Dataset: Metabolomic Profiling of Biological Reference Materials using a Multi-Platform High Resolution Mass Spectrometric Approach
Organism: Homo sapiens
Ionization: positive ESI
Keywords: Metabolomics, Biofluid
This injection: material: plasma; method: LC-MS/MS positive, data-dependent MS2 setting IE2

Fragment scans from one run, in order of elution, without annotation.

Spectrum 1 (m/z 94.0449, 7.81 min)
• [53.0389,10]
• [54.9046,3]
• [60.0215,3]
• [71.0290,100]
• [80.0342,37]
• [92.0521,4]

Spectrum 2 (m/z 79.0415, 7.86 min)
• [50.0155,2]
• [52.0311,9]
• [53.0025,55]
• [53.0388,3]
• [53.9977,2]
• [55.0181,17]
• [56.9650,59]
• [58.5048,4]
• [64.0183,2]
• [67.5099,14]
• [71.0127,2]
• [76.5151,16]
• [77.0129,2]
• [79.0415,100]

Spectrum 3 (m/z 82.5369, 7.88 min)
• [53.0025,3]
• [55.0181,3]
• [55.0545,34]
• [56.0496,3]
• [56.9650,3]
• [58.9980,13]
• [59.9988,4]
• [60.0219,5]
• [62.0238,4]
• [71.0291,100]
• [77.0083,14]
• [78.0089,5]
• [80.0343,47]
• [80.0576,3]

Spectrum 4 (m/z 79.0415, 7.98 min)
• [50.0154,2]
• [51.0233,2]
• [52.0310,11]
• [53.0025,57]
• [53.0388,2]
• [53.9977,2]
• [54.0102,2]
• [55.0181,15]
• [56.9650,67]
• [58.5048,3]
• [64.0185,2]
• [67.5099,20]
• [71.0128,3]
• [76.5151,21]
• [79.0416,100]

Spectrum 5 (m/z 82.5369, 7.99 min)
• [53.0025,4]
• [55.0545,27]
• [56.0496,4]
• [56.9651,2]
• [58.9980,12]
• [60.0218,8]
• [62.0238,3]
• [69.0271,5]
• [71.0291,100]
• [77.0081,16]
• [78.0089,3]
• [80.0342,43]
• [80.0574,5]

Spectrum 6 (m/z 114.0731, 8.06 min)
• [72.0807,3]
• [72.9370,100]
• [73.0466,5]
• [90.9475,66]
• [91.0571,20]
• [108.9580,16]

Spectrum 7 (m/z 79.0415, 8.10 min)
• [51.0232,2]
• [52.0311,11]
• [53.0025,54]
• [53.0389,2]
• [53.9976,2]
• [54.0102,3]
• [55.0181,15]
• [56.9650,63]
• [57.9350,2]
• [58.5047,3]
• [61.0398,2]
• [67.5099,19]
• [71.0127,3]
• [74.9373,1]
• [76.5151,19]
• [79.0415,100]

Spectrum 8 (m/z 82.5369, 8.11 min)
• [53.0025,9]
• [55.0545,30]
• [56.9650,3]
• [58.9979,11]
• [59.9988,4]
• [60.0217,6]
• [62.0238,4]
• [69.0272,3]
• [71.0291,100]
• [77.0081,14]
• [80.0342,43]
• [80.0575,4]

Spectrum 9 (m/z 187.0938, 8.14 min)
• [55.9347,12]
• [83.0852,4]
• [88.0214,25]
• [90.9475,5]
• [105.9345,8]
• [113.9633,2]
• [114.0629,2]
• [123.9453,10]
• [125.9613,2]
• [128.9504,8]
• [135.9451,4]
• [136.9530,4]
• [146.0596,7]
• [146.9611,7]
• [159.9687,3]
• [163.9397,20]
• [181.9501,16]
• [187.0938,100]

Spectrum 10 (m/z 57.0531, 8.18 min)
• [53.0025,3]
• [55.0544,1]
• [57.0531,100]

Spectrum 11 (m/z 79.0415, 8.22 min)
• [50.0154,1]
• [51.0232,2]
• [52.0311,10]
• [53.0025,56]
• [53.0389,2]
• [53.9977,4]
• [54.0102,2]
• [55.0181,17]
• [56.9650,57]
• [58.5047,3]
• [64.0183,1]
• [67.5099,17]
• [71.0127,3]
• [76.5150,13]
• [79.0415,100]

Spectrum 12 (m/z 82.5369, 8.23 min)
• [53.0024,7]
• [53.0387,3]
• [54.0423,3]
• [55.0545,71]
• [58.9980,15]
• [59.9987,4]
• [60.0218,9]
• [62.0238,6]
• [69.0269,7]
• [71.0291,100]
• [77.0082,15]
• [80.0343,54]
• [80.0575,5]

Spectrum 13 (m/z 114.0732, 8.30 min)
• [72.0807,4]
• [72.9371,100]
• [73.0467,8]
• [90.9475,66]
• [91.0572,35]
• [108.9581,16]

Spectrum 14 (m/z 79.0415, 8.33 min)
• [50.0155,2]
• [51.0232,2]
• [52.0310,10]
• [53.0025,54]
• [53.0389,2]
• [53.9977,3]
• [54.0102,1]
• [55.0181,17]
• [56.9650,51]
• [57.9347,1]
• [58.5048,3]
• [64.0182,1]
• [67.5099,12]
• [71.0127,2]
• [74.9754,1]
• [76.5150,17]
• [76.6931,1]
• [79.0415,100]

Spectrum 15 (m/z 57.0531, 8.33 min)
• [53.0026,3]
• [55.0545,1]
• [57.0531,100]

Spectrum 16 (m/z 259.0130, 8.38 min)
• [54.0199,32]
• [185.0550,100]

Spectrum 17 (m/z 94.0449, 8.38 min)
• [53.0389,6]
• [58.9980,3]
• [62.0238,5]
• [71.0290,100]
• [77.0082,2]
• [80.0342,43]
• [89.0399,3]
• [92.0523,4]

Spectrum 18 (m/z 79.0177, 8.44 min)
• [50.0154,3]
• [50.9814,3]
• [51.0233,3]
• [52.0311,18]
• [53.0025,96]
• [53.0389,4]
• [53.9977,3]
• [54.0103,3]
• [55.0181,25]
• [56.9650,100]
• [58.5048,4]
• [60.7667,2]
• [64.0183,2]
• [67.5099,26]
• [71.0128,5]
• [76.5151,26]
• [77.0127,3]

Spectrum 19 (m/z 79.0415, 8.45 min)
• [50.0154,2]
• [51.0232,2]
• [52.0311,9]
• [53.0025,57]
• [53.0388,2]
• [53.9977,3]
• [54.0103,2]
• [55.0181,17]
• [56.9650,61]
• [58.5050,1]
• [67.5099,17]
• [71.0126,4]
• [76.5151,15]
• [77.0128,2]
• [79.0416,100]

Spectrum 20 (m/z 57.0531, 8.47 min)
• [53.0024,3]
• [57.0531,100]

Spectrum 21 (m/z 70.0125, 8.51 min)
• [53.0024,2]
• [56.9650,100]
• [58.5046,4]
• [67.5099,28]
• [68.0496,3]

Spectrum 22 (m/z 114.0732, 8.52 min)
• [58.0289,3]
• [70.0651,18]
• [72.0808,3]
• [72.9370,100]
• [73.0467,8]
• [90.9475,65]
• [91.0572,34]
• [108.9581,14]

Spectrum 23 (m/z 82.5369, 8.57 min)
• [53.0026,5]
• [55.0546,28]
• [56.9651,6]
• [58.9980,12]
• [59.9987,3]
• [60.0218,6]
• [69.0268,6]
• [71.0291,100]
• [77.0081,11]
• [78.0093,3]
• [80.0343,45]

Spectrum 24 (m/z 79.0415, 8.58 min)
• [51.0232,2]
• [52.0310,10]
• [53.0025,55]
• [53.0390,1]
• [53.9977,2]
• [54.0102,3]
• [55.0181,15]
• [56.9650,55]
• [58.5048,2]
• [67.5099,16]
• [71.0125,2]
• [73.0283,1]
• [76.5150,18]
• [79.0415,100]

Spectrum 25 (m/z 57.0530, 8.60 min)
• [53.0024,2]
• [57.0531,100]

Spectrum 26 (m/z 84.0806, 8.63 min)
• [56.0497,100]
• [84.0806,90]

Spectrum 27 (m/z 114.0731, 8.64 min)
• [71.0291,3]
• [72.0807,9]
• [72.9370,100]
• [73.0467,7]
• [90.9475,64]
• [91.0572,33]
• [108.9581,16]

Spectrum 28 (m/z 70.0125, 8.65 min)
• [53.0388,2]
• [55.3763,3]
• [56.9650,100]
• [62.6347,2]
• [67.5100,39]
• [67.6520,3]

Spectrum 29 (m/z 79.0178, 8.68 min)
• [50.0155,3]
• [51.0232,4]
• [52.0311,18]
• [53.0025,100]
• [53.0388,5]
• [53.9976,2]
• [54.0102,5]
• [55.0181,27]
• [56.9650,85]
• [58.5049,3]
• [64.0183,3]
• [67.5099,25]
• [71.0128,5]
• [76.5151,19]
• [77.0129,2]

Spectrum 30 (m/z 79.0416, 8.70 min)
• [51.0232,2]
• [52.0311,9]
• [53.0025,56]
• [53.0388,3]
• [53.9977,2]
• [54.0103,2]
• [55.0181,16]
• [56.9650,51]
• [58.5048,1]
• [60.0208,1]
• [64.0183,2]
• [67.5099,15]
• [71.0127,2]
• [74.9751,1]
• [76.5150,15]
• [79.0415,100]

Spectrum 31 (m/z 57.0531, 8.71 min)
• [53.0025,2]
• [57.0531,100]

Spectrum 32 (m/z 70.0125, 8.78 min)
• [53.0389,4]
• [53.7324,3]
• [56.9650,100]
• [58.5047,3]
• [67.5100,30]

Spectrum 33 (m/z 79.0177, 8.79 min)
• [50.0154,4]
• [51.0233,2]
• [52.0310,20]
• [53.0025,100]
• [53.0388,2]
• [53.9977,5]
• [54.0103,2]
• [55.0181,29]
• [56.9650,92]
• [58.5045,2]
• [60.0208,2]
• [64.0184,3]
• [67.5098,29]
• [71.0128,5]
• [74.9751,2]
• [76.5150,24]

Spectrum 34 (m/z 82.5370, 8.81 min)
• [53.0026,4]
• [55.0545,25]
• [56.0498,3]
• [56.9651,2]
• [58.9979,14]
• [60.0215,5]
• [62.0239,3]
• [69.0269,3]
• [71.0291,100]
• [77.0082,9]
• [78.0089,3]
• [80.0343,51]

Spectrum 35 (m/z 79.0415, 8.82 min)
• [50.0153,1]
• [51.0233,2]
• [52.0311,8]
• [53.0025,49]
• [53.0390,2]
• [53.9977,1]
• [54.0104,2]
• [55.0181,16]
• [56.9650,46]
• [58.5047,1]
• [64.0183,2]
• [67.5099,13]
• [71.0128,2]
• [76.5151,13]
• [79.0416,100]

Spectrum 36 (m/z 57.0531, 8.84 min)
• [53.0025,2]
• [57.0531,100]

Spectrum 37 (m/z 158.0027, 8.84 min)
• [74.9373,3]
• [78.9969,6]
• [95.0237,3]
• [97.0076,29]
• [106.9920,27]
• [111.9681,9]
• [112.0754,4]
• [115.9641,8]
• [116.9606,7]
• [116.9681,6]
• [125.0024,100]
• [129.9789,5]
• [130.0650,31]
• [134.9720,5]

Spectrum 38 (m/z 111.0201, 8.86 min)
• [55.0181,3]
• [55.0545,5]
• [56.9650,4]
• [69.0699,2]
• [77.0125,4]
• [78.9985,4]
• [79.0178,4]
• [83.0491,4]
• [88.0041,82]
• [91.0002,2]
• [93.0699,3]
• [97.0095,100]
• [106.0035,3]
• [106.0144,12]
• [109.0280,6]

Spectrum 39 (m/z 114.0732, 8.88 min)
• [72.0807,3]
• [72.9370,100]
• [73.0467,9]
• [90.9475,67]
• [91.0572,37]
• [108.9581,16]

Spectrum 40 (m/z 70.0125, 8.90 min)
• [53.0025,3]
• [56.9651,100]
• [59.7498,2]
• [67.5100,34]

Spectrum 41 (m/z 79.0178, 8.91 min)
• [50.0154,4]
• [51.0232,2]
• [52.0311,16]
• [53.0025,100]
• [53.0389,4]
• [53.9977,4]
• [54.0103,4]
• [55.0181,30]
• [56.9650,91]
• [58.5047,3]
• [64.0184,3]
• [67.5099,26]
• [71.0128,5]
• [76.5151,24]
• [77.0127,4]
• [77.0169,2]
• [79.0176,2]

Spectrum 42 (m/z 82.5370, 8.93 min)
• [53.0025,4]
• [55.0521,3]
• [55.0545,20]
• [56.9649,3]
• [58.9980,11]
• [59.9989,3]
• [60.0217,7]
• [62.0240,3]
• [69.0269,4]
• [71.0291,100]
• [77.0083,9]
• [78.0096,2]
• [80.0343,36]
• [80.0575,7]

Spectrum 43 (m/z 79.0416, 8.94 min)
• [50.0153,2]
• [51.0232,2]
• [52.0183,1]
• [52.0311,9]
• [53.0025,54]
• [53.0389,3]
• [53.9977,2]
• [55.0181,15]
• [56.9650,43]
• [58.5046,1]
• [64.0185,1]
• [67.5099,10]
• [71.0127,3]
• [74.9754,1]
• [76.5151,14]
• [79.0416,100]

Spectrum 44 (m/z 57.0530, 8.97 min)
• [53.0025,2]
• [57.0531,100]

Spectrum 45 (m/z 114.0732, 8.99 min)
• [72.0807,3]
• [72.9371,100]
• [73.0467,10]
• [90.9476,62]
• [91.0573,41]
• [108.9582,17]

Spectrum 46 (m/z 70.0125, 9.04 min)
• [53.0025,2]
• [56.9650,100]
• [57.2555,2]
• [58.5048,5]
• [60.7167,2]
• [67.5099,29]
• [68.0494,3]

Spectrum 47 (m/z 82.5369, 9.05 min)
• [53.0025,9]
• [55.0544,20]
• [56.0498,3]
• [56.9651,5]
• [58.9980,13]
• [59.9986,3]
• [60.0217,4]
• [61.0651,3]
• [62.0240,3]
• [69.0269,3]
• [71.0291,100]
• [77.0082,14]
• [80.0342,50]

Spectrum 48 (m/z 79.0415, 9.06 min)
• [50.0153,1]
• [51.0232,1]
• [52.0311,9]
• [53.0025,50]
• [53.0389,2]
• [53.9977,1]
• [54.0103,2]
• [55.0181,16]
• [56.9650,49]
• [58.5048,2]
• [67.5099,12]
• [71.0125,2]
• [76.5150,12]
• [77.0126,2]
• [79.0415,100]

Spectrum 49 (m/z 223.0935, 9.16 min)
• [74.0982,4]
• [77.1016,4]
• [86.0963,5]
• [97.9589,4]
• [193.8640,4]
• [223.0941,100]

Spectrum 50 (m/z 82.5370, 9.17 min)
• [53.0025,4]
• [55.0545,23]
• [56.0495,2]
• [56.9651,3]
• [58.9980,13]
• [60.0218,4]
• [62.0237,4]
• [69.0269,4]
• [71.0291,100]
• [77.0083,10]
• [80.0343,44]
• [80.0575,3]

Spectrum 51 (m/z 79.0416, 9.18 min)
• [50.0154,3]
• [51.0233,2]
• [52.0310,9]
• [53.0025,59]
• [53.0388,2]
• [53.9977,2]
• [54.0104,2]
• [55.0181,18]
• [56.9650,45]
• [58.5048,3]
• [67.5099,13]
• [71.0127,3]
• [76.5151,14]
• [79.0416,100]

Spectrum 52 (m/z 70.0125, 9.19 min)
• [51.8506,3]
• [53.0388,3]
• [53.4656,2]
• [56.9650,100]
• [58.5047,7]
• [67.5099,29]
• [68.0493,4]

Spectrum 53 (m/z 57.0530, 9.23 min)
• [53.0026,2]
• [57.0530,100]

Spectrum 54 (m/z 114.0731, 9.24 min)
• [71.0291,5]
• [72.0807,2]
• [72.9370,100]
• [73.0467,11]
• [90.9475,67]
• [91.0572,47]
• [108.9581,16]

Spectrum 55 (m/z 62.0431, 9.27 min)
• [59.5212,13]
• [62.0431,100]

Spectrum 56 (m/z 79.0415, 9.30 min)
• [50.0155,2]
• [51.0233,2]
• [52.0185,2]
• [52.0311,8]
• [53.0025,49]
• [53.9978,2]
• [54.0103,2]
• [55.0181,16]
• [56.9650,40]
• [67.5100,12]
• [71.0128,2]
• [76.5151,11]
• [79.0416,100]

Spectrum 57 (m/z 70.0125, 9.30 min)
• [53.0026,3]
• [53.0389,2]
• [56.9650,100]
• [67.4637,3]
• [67.5099,30]

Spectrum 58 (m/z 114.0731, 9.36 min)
• [55.0545,17]
• [56.9650,2]
• [69.0699,3]
• [71.0290,5]
• [72.0807,3]
• [72.9370,100]
• [73.0467,14]
• [80.0341,2]
• [90.9475,65]
• [91.0572,54]
• [97.1010,2]
• [108.9581,16]

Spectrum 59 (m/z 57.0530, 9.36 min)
• [53.0024,2]
• [57.0530,100]

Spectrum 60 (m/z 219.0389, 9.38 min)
• [68.0368,6]
• [99.0921,6]
• [146.0601,13]
• [182.0235,18]
• [184.0203,17]
• [205.7704,8]
• [206.9045,7]
• [219.0389,100]

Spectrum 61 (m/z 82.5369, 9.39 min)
• [53.0025,7]
• [55.0545,26]
• [56.9650,4]
• [58.9980,11]
• [59.9987,3]
• [60.0217,7]
• [60.9903,2]
• [62.0236,2]
• [67.0480,2]
• [69.0271,3]
• [71.0290,100]
• [77.0083,9]
• [80.0343,52]
• [80.0575,3]

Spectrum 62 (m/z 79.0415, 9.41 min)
• [50.0154,2]
• [51.0233,3]
• [52.0311,10]
• [53.0025,53]
• [53.9977,2]
• [54.0103,2]
• [55.0181,15]
• [56.9650,36]
• [58.5047,2]
• [64.0183,1]
• [67.5099,10]
• [71.0127,2]
• [76.5151,10]
• [79.0415,100]

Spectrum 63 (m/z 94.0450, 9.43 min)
• [53.0388,3]
• [62.0237,3]
• [69.0266,2]
• [71.0291,100]
• [80.0343,53]
• [89.0396,2]
• [92.0524,5]
